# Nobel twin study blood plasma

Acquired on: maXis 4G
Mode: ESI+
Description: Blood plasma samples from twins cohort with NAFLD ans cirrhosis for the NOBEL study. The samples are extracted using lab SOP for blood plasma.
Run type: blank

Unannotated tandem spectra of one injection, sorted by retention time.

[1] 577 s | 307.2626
**++++, >50%** 305.2465 307.2588
**+++, 15-50%** 109.1063
**++, 4-15%** 79.0549 122.0106 153.9917 212.0494 224.9757 233.7444 240.9165 249.1912 249.2625 278.0968 305.1523

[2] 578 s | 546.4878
**++++, >50%** 546.4911
**+++, 15-50%** 529.4767
**++, 4-15%** 90.0518 114.9493 133.1019 190.9552 198.0820 307.8437 337.3192 411.9385 526.4889 527.9983 528.4840 531.4767

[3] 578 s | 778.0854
**++++, >50%** 693.9923
**+++, 15-50%** 167.9023 305.2400 382.7568 497.2729 526.9781 736.0389
**++, 4-15%** 154.9960 189.0482 209.9374 303.8478 410.8796 695.0020 736.0880

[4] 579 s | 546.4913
**++++, >50%** 546.4924
**++, 4-15%** 161.0105 193.0379 202.0539 299.9302 304.9115 327.2722 406.9215 442.7319 453.9438 482.1709 526.9904 528.1993 529.5005

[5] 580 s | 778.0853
**++++, >50%** 693.9858 736.0314
**+++, 15-50%** 153.0013 154.9949 175.0291 184.9637 196.9797 369.9266 369.9890 400.8305 566.2723 638.4278 694.9770 731.1639

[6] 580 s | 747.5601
**++++, >50%** 385.2732
**+++, 15-50%** 82.9454 143.0126 190.0384 209.1173 213.0919 258.8412 383.2070 386.2657 519.2577 605.4871
**++, 4-15%** 346.8746 384.8838 388.2397

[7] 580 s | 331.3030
**++++, >50%** 331.3041
**+++, 15-50%** 91.0557 155.0224 313.2878
**++, 4-15%** 80.9508 131.0886 133.0863 147.0842 158.9627 219.8719 246.1339 291.9972 314.3019 329.1759

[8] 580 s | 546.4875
**++++, >50%** 546.4804
**+++, 15-50%** 114.9608 184.0995 528.4801
**++, 4-15%** 192.1133 229.9279 245.9415 253.9633 265.1524 307.2120 476.2125 483.1292 520.5189 527.9855

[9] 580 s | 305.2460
**++++, >50%** 305.2445
**++, 4-15%** 125.0216 135.1213 183.1764 184.8703 209.0652 216.0127 218.1389 235.0817 285.1260 301.1635 303.2093

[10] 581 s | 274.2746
**++++, >50%** 274.2769
**+++, 15-50%** 153.1270 216.9180 221.0291 229.9897
**++, 4-15%** 95.0195 99.9869 125.0311 133.9942 201.1178 211.1474 218.8919 244.9234 252.9448

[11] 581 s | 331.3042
**++++, >50%** 331.3047
**+++, 15-50%** 124.0919 147.0867 239.2363 307.2080
**++, 4-15%** 85.1021 95.0175 129.0772 131.0893 205.1054 263.1582 271.9607 309.9534 329.1901

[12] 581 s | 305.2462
**++++, >50%** 305.2438
**+++, 15-50%** 113.0614
**++, 4-15%** 119.0695 137.0057 151.8227 171.0342 195.0142 237.2218 248.0962 261.9700 268.9087 298.9840 303.2444

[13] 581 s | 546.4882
**++++, >50%** 546.4850
**+++, 15-50%** 526.9857 528.4811 532.9814
**++, 4-15%** 97.1040 110.9734 176.1271 210.9622 226.1499 260.9374 273.0914 347.8058 415.0640 543.3061

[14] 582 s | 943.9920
**++++, >50%** 943.9834
**+++, 15-50%** 113.0947
**++, 4-15%** 164.9957 229.0061 234.8427 277.8585 312.8388 432.9868 473.0647 635.7913 660.0844 698.8298 820.5991 886.9341

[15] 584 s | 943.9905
**++++, >50%** 943.9926
**+++, 15-50%** 385.2816 561.3681
**++, 4-15%** 80.9481 98.9193 136.9660 148.0525 154.9436 255.1510 387.2646 519.9840 584.1276 585.1382 639.2369

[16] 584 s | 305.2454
**++++, >50%** 305.2478
**+++, 15-50%** 82.9437 248.1654 264.0916
**++, 4-15%** 90.9784 153.0004 168.0025 174.0503 189.0573 200.0385 244.9848 263.1256 269.0703 303.1702

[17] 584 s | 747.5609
**++++, >50%** 385.2756
**+++, 15-50%** 143.0146 386.2758
**++, 4-15%** 209.2176 219.0595 242.9158 328.9316 353.1014 385.2195 400.9834 416.1452 499.1963 571.0019 608.9680

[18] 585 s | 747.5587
**++++, >50%** 385.2716
**+++, 15-50%** 132.9892 143.0142
**++, 4-15%** 155.0128 190.9528 193.0158 290.0181 349.8488 376.0965 477.8271 508.7204 548.6317 633.2526 636.3262

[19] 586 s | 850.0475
**++++, >50%** 808.0049
**+++, 15-50%** 675.9894 809.0026 850.0470
**++, 4-15%** 122.0928 227.9245 228.9073 236.9570 245.9383 317.9331 319.9333 339.9363 471.9665 693.9880

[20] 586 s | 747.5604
**++++, >50%** 385.2817
**+++, 15-50%** 143.0128 386.2809
**++, 4-15%** 80.9528 149.1304 177.0777 184.8915 185.0584 315.1386 325.9197 327.8673 423.8597 642.2989 715.7656

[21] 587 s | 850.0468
**++++, >50%** 808.0020
**+++, 15-50%** 809.0026 850.0485
**++, 4-15%** 175.9924 236.9610 563.9580 807.9188
**+, <4%** 183.9512 212.9173 246.9204 339.9503 655.9684 675.9783 810.0076

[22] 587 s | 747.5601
**++++, >50%** 385.2739
**+++, 15-50%** 132.9960 386.2799 391.1663 404.7502 604.9863
**++, 4-15%** 187.1418 263.9094 303.9895 331.2007 375.1543 376.8552 381.2680 433.2791

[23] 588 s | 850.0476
**++++, >50%** 807.9963
**+++, 15-50%** 809.0015 850.0510
**++, 4-15%** 182.9690 225.9308 245.9354 271.1762 543.9692 564.9637 675.9808 747.5463
**+, <4%** 348.9753 479.9629 810.0220

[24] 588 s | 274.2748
**++++, >50%** 274.2769
**+++, 15-50%** 88.0761
**++, 4-15%** 101.0564 117.9571 141.9776 160.9718 173.9780 179.9778 191.9596 194.9368 205.0175 214.9713 231.1255 253.8979

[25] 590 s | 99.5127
**++++, >50%** 78.9983 89.0018 97.0084

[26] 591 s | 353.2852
**++++, >50%** 331.3013 353.2844
**+++, 15-50%** 77.0064 147.0806
**++, 4-15%** 89.0416 95.0184 105.0259 124.0854 128.0945 159.0829 162.0716 230.1392 270.9011 351.2133

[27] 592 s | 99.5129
**++++, >50%** 97.0109
**+++, 15-50%** 88.0041 88.0227

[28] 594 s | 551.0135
**++++, >50%** 528.0010
**+++, 15-50%** 95.0044 119.0598 175.0049 204.9884 291.9439 333.3519 355.0706 527.5103 528.4891 536.9919 546.1319 548.5005 549.0632

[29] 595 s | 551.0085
**++++, >50%** 536.9969 538.0042
**+++, 15-50%** 117.9660 133.9717 187.0386 225.0432 265.0256 287.9275 314.8657 367.8773 369.1613 527.9943 528.9839 532.6042

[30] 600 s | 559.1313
**++++, >50%** 559.1367
**+++, 15-50%** 172.0547 173.0552 213.0211 222.1407 263.2319 324.8083 352.9434 373.0934 493.1089
**++, 4-15%** 80.9471 162.9001 256.9391 418.2624

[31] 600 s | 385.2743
**++++, >50%** 338.3406 385.2765
**+++, 15-50%** 132.9956 143.0191 181.1960 263.1571 315.0604 328.2114 329.2817 383.2793
**++, 4-15%** 167.9915 193.1247 213.0900 371.1917

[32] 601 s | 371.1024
**++++, >50%** 331.3070
**+++, 15-50%** 77.0050 117.0736 242.1519 285.0103 314.1545 331.2146 332.2971 355.0677
**++, 4-15%** 185.0262 223.0679 231.0820 287.2469 369.2302

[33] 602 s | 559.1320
**++++, >50%** 559.1342
**++, 4-15%** 125.0970 198.8592 207.0406 268.0049 277.1445 289.9731 305.0085 356.0166 373.0953 377.0805 412.2620 441.1749 529.3110

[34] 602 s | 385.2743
**++++, >50%** 338.3404
**+++, 15-50%** 339.3446 373.8189 383.2631
**++, 4-15%** 100.9358 137.1276 162.0082 163.1111 163.1487 180.0080 284.1566 286.9828 296.8157 369.3621

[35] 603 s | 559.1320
**++++, >50%** 559.1310
**++, 4-15%** 177.1291 183.1443 250.8981 283.0556 300.0734 301.7401 304.2316 338.7791 373.1002 385.8103 538.4989 551.8404 552.2690

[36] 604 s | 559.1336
**++++, >50%** 559.1306
**++, 4-15%** 107.0850 181.0835 192.8719 195.0620 205.9606 223.0700 239.1145 294.9467 303.2724 310.1315 359.8865 373.0980 556.5321

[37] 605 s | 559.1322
**++++, >50%** 559.1343
**++, 4-15%** 131.0538 161.0251 225.0404 228.0656 230.2788 287.0062 357.0663 379.0830 423.0222 496.5244 497.2712 498.2343 517.9936

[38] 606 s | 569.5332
**++++, >50%** 569.5362
**+++, 15-50%** 184.8888
**++, 4-15%** 137.1283 139.8879 284.8127 295.2947 325.0121 370.1479 386.9948 472.9691 527.9911 532.0794 537.0037 566.2034

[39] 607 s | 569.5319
**++++, >50%** 569.5401
**+++, 15-50%** 536.9929
**++, 4-15%** 99.0404 142.9404 175.1294 189.1321 224.1004 255.0286 433.3811 487.3857 525.4389 528.4904 545.8119 566.6219

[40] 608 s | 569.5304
**++++, >50%** 569.5302
**++, 4-15%** 111.1169 122.0625 132.9742 142.9474 145.0954 162.9071 164.0779 171.0623 245.1544 482.7271 534.3632 551.0065 567.3558

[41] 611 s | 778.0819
**++++, >50%** 693.9857
**+++, 15-50%** 183.9500 184.8976 202.0520 290.8490 313.1330 316.9201 327.9919 529.4323 609.2930 694.9996 736.0319 737.0414 774.8433

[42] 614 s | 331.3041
**++++, >50%** 331.3032
**+++, 15-50%** 95.0164 165.1126 313.2939
**++, 4-15%** 106.8985 111.0580 111.0838 125.0662 137.1349 174.0619 207.1462 236.8404 283.9066 311.2881

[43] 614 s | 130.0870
**++++, >50%** 84.0810 130.0904
**+++, 15-50%** 78.9991 88.0499 96.9532 97.0098 115.9633 119.0136

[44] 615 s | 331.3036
**++++, >50%** 331.3060
**+++, 15-50%** 121.0125 207.1207 313.2926
**++, 4-15%** 77.0040 95.0879 105.0386 113.0635 117.0740 131.0887 137.8519 171.0145 240.1115 314.3018

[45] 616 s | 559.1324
**++++, >50%** 559.1307
**++, 4-15%** 184.8855 286.0123 301.0623 357.0777 371.0901 373.1046 443.1314 519.9863
**+, <4%** 219.1701 227.0407 282.0593 351.9007 503.1885

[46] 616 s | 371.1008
**++++, >50%** 285.0084 331.2989 355.0743
**+++, 15-50%** 121.1023 127.1117 161.0938 202.0638 241.1205 287.0066 325.8470 356.0759 357.0741 369.2910 371.0985

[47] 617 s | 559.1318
**++++, >50%** 559.1304
**++, 4-15%** 371.0985 373.1065
**+, <4%** 176.0024 184.8918 207.0380 223.0715 224.0602 226.0578 286.9922 301.0755 301.2094 356.0648 357.0707

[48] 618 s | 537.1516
**++++, >50%** 223.0644 299.0638 355.0705 371.1008 373.0968
**+++, 15-50%** 149.0447 224.0673 225.0476 267.0025 281.0532 286.0092 300.0688 356.0714 372.1041

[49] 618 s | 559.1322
**++++, >50%** 559.1310
**++, 4-15%** 373.0960
**+, <4%** 223.0606 224.0654 225.0446 285.0146 301.0575 323.2680 328.1162 356.0712 358.0688 371.0982 374.0985 375.1041

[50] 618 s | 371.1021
**++++, >50%** 285.0095 331.3048 355.0715
**+++, 15-50%** 267.0029 286.0131 299.0639 357.0780
**++, 4-15%** 75.0523 95.0173 101.0416 250.9812 268.9930 285.0590 371.1056

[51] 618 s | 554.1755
**++++, >50%** 223.0652 225.0420 371.1044
**+++, 15-50%** 191.0034 207.0310 224.0642 267.0026 281.0548 285.0094 299.0633 355.0715 356.0618 372.0998 373.0967

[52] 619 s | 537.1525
**++++, >50%** 355.0712 371.1010
**+++, 15-50%** 149.0473 207.0329 223.0663 225.0489 226.0404 266.9984 281.0520 285.0118 299.0635 303.0187 356.0669 372.1007

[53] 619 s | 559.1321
**++++, >50%** 559.1318
**+, <4%** 176.0779 223.0655 225.0638 227.0417 267.0122 287.0055 301.0616 357.0678 371.1042 372.1089 373.1033 374.1002 550.2037

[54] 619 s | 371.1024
**++++, >50%** 355.0706
**+++, 15-50%** 95.0154 266.9987 285.0107 286.0119 287.0105 299.0595 331.3067 356.0706 371.0974
**++, 4-15%** 113.0694 209.0334 268.9814 349.3212

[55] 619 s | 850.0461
**++++, >50%** 807.9996
**+++, 15-50%** 809.0072 850.0458
**++, 4-15%** 210.9147 216.9556 245.9410 284.8113 319.9337 340.9233 421.8381 675.9892
**+, <4%** 563.9748 676.9874 693.9998

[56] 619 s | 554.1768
**++++, >50%** 223.0644 225.0442 299.0614 371.1037
**+++, 15-50%** 207.0357 227.0378 266.9972 281.0546 283.0278 285.0080 300.0643 355.0719 372.0978 373.0982

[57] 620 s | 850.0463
**++++, >50%** 807.9987
**+++, 15-50%** 850.0441
**++, 4-15%** 248.9187 319.9383 655.9778 675.9661 809.0028
**+, <4%** 299.9324 320.8247 431.9449 471.9577 549.6397 561.9872 809.9974

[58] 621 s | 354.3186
**++++, >50%** 331.3003 354.3234
**+++, 15-50%** 75.0260 99.0642 117.0730 147.0827 230.1369
**++, 4-15%** 96.0885 196.9992 271.1620 291.3082 311.3073 332.3064 333.8546

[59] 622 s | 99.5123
**++++, >50%** 88.0050 97.0090
**++, 4-15%** 79.0026

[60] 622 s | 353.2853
**++++, >50%** 331.3065
**+++, 15-50%** 80.9470 113.0768 124.0876 131.0842 147.0845 230.1402 313.2912 319.3091
**++, 4-15%** 148.0945 164.0726 234.0435 281.0902 347.9548

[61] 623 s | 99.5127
**++++, >50%** 88.0061 97.0132
**+++, 15-50%** 79.9972 83.0245 83.9964 87.0007 98.0108

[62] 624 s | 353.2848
**++++, >50%** 331.3048 353.2856
**+++, 15-50%** 117.0727 131.0890 141.1104 157.1308 184.1129 313.2910 343.1245 350.8901
**++, 4-15%** 123.0800 185.9619 351.1515 351.2609

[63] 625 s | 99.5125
**++++, >50%** 88.0048 97.0094
**+++, 15-50%** 78.9997 89.0028 98.0098
**++, 4-15%** 96.0092

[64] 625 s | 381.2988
**++++, >50%** 381.3045
**++, 4-15%** 83.0846 171.0647 188.9081 215.1534 253.9892 261.0909 281.7989 291.1228 295.1860 323.2577 327.2804 333.7234 338.3495

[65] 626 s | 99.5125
**++++, >50%** 88.0042 97.0101
**+++, 15-50%** 78.9979
**++, 4-15%** 83.9955

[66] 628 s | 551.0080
**++++, >50%** 527.9945 536.9968
**+++, 15-50%** 117.9612 371.1014 537.5061 537.9870 539.4906 540.4979
**++, 4-15%** 78.9302 228.0630 355.0765 473.0179 481.4788 528.2195

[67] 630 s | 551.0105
**++++, >50%** 537.0022
**+++, 15-50%** 115.9644 117.9592 283.0849 527.9847 528.9830 536.9025 545.9685
**++, 4-15%** 250.9221 271.1296 394.7220 537.4906 538.0109 539.5048

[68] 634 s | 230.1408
**++++, >50%** 230.1397
**+++, 15-50%** 77.0100 83.0525 108.0430 149.0835 169.9821 183.9654 184.0591 210.9878 215.1299
**++, 4-15%** 115.9614 147.0142 159.0040 164.9630

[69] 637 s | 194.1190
**++++, >50%** 194.1214
**++, 4-15%** 152.0813 152.9965 167.0756 175.0674

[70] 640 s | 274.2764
**++++, >50%** 274.2733
**+++, 15-50%** 256.2589
**++, 4-15%** 107.9298 117.0941 130.9544 135.9654 209.8728 216.0215 217.0724 255.1078 266.9903
**+, <4%** 188.0785

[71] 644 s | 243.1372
**++++, >50%** 243.1364
**+++, 15-50%** 135.0771 202.9845 210.8856 217.9735
**++, 4-15%** 128.0045 142.9492 150.9764 155.9769 162.0110 186.1049 194.8709 197.1448 228.8883

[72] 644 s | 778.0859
**++++, >50%** 693.9936
**+++, 15-50%** 80.9456 200.9575 225.0059 297.9291 480.0110 736.0443 778.0932
**++, 4-15%** 132.9380 236.9647 284.8159 408.9999 450.9445 738.9541

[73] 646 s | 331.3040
**++++, >50%** 331.3033
**+++, 15-50%** 131.0900 162.9080 313.3042
**++, 4-15%** 75.0250 95.0195 125.1297 147.0868 164.7919 207.1257 269.2875 289.1906 295.2872 329.1960

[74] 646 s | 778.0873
**++++, >50%** 693.9933
**+++, 15-50%** 694.9953 736.0466
**++, 4-15%** 80.9470 172.0872 297.9271 307.3561 335.9532 449.9516 474.2700 477.8654 513.1485 630.0756 694.9572

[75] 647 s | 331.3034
**++++, >50%** 331.3048
**+++, 15-50%** 313.2921
**++, 4-15%** 77.0064 95.0166 113.0281 131.0887 162.9072 169.1933 207.1266 239.1146 275.2265 285.8122 291.8328 314.2986

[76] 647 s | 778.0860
**++++, >50%** 693.9941
**+++, 15-50%** 694.9818 736.0428 737.0314
**++, 4-15%** 222.8725 225.9361 275.1225 341.1516 441.2553 449.9704 452.2216 695.9975 773.9012 774.9957

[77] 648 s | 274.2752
**++++, >50%** 274.2787
**++, 4-15%** 77.0057 99.0824 126.9683 231.1416 243.0302 256.2606

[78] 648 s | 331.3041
**++++, >50%** 331.3045
**+++, 15-50%** 75.0263 218.8717 313.2924
**++, 4-15%** 77.0065 162.9073 173.9920 174.8996 205.1040 267.2501 270.1741 310.1479 311.2509 316.1753

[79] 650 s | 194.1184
**++++, >50%** 194.1182
**+++, 15-50%** 172.9826
**++, 4-15%** 91.0531 94.0320 97.0660 121.0276 130.9766 134.0326 136.0400 153.0864 154.9589 176.0925 177.0483

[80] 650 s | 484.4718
**++++, >50%** 484.4713
**+++, 15-50%** 117.0767 133.9424 137.0126 228.2375
**++, 4-15%** 151.0741 178.9002 206.9048 247.0138 256.2661 364.9805 408.3108 422.8531 482.8697

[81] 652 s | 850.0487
**++++, >50%** 808.0018
**+++, 15-50%** 809.0160 850.0502
**++, 4-15%** 212.9156 215.9709 227.9276 228.9158 245.9368 246.9170 299.9306 359.9428 360.9277 675.9843 810.0042

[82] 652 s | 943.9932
**++++, >50%** 943.9844
**+++, 15-50%** 342.7915
**++, 4-15%** 178.0288 189.0154 256.8466 313.2130 357.0746 396.6856 453.7367 536.7908 566.6902 643.1178 645.9062 716.5220

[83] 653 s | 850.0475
**++++, >50%** 808.0010
**+++, 15-50%** 809.0073 850.0471
**++, 4-15%** 245.9368 348.9703 385.2761 563.9588 675.9872
**+, <4%** 197.9097 209.0787 232.9279 243.9434 437.2148 810.0093

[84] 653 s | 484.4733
**++++, >50%** 484.4754
**+++, 15-50%** 161.0490 259.0877 283.2647 442.2444
**++, 4-15%** 152.9661 165.0497 172.0140 228.2338 255.2307 318.9906 408.2847 421.2325 444.8341

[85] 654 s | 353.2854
**++++, >50%** 331.3031 353.2838
**+++, 15-50%** 313.2934 332.3044 349.3193
**++, 4-15%** 80.9478 85.0485 90.9754 99.0640 108.0594 117.0733 131.0898 146.0237 313.1833

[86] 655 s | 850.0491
**++++, >50%** 808.0013
**+++, 15-50%** 808.9975 850.0496
**++, 4-15%** 175.9892 319.9318 431.9478 543.9517 563.9658 675.9778
**+, <4%** 167.9382 171.9958 184.8961 235.9732 448.2539

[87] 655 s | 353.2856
**++++, >50%** 331.3040 353.2874
**+++, 15-50%** 131.0868 230.1420 313.2957
**++, 4-15%** 101.0446 111.0615 112.8808 117.0722 158.9882 186.9807 284.8309 332.3078 333.2939

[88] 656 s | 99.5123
**++++, >50%** 97.0092
**+++, 15-50%** 89.0014
**++, 4-15%** 78.9998 88.0055 89.0404 97.9133 97.9929

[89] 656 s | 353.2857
**++++, >50%** 230.1398 331.2982 353.2850
**+++, 15-50%** 75.0260 93.0362 95.0149 97.1002 129.0775 152.0690 309.0734 313.2883 330.8711 349.3116 351.2654

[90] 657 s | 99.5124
**++++, >50%** 88.0054 97.0085
**+++, 15-50%** 78.9974 97.0273 98.0074

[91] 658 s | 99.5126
**++++, >50%** 97.0102 98.0068
**+++, 15-50%** 78.9996 83.9993 88.0034 95.0709 97.0299
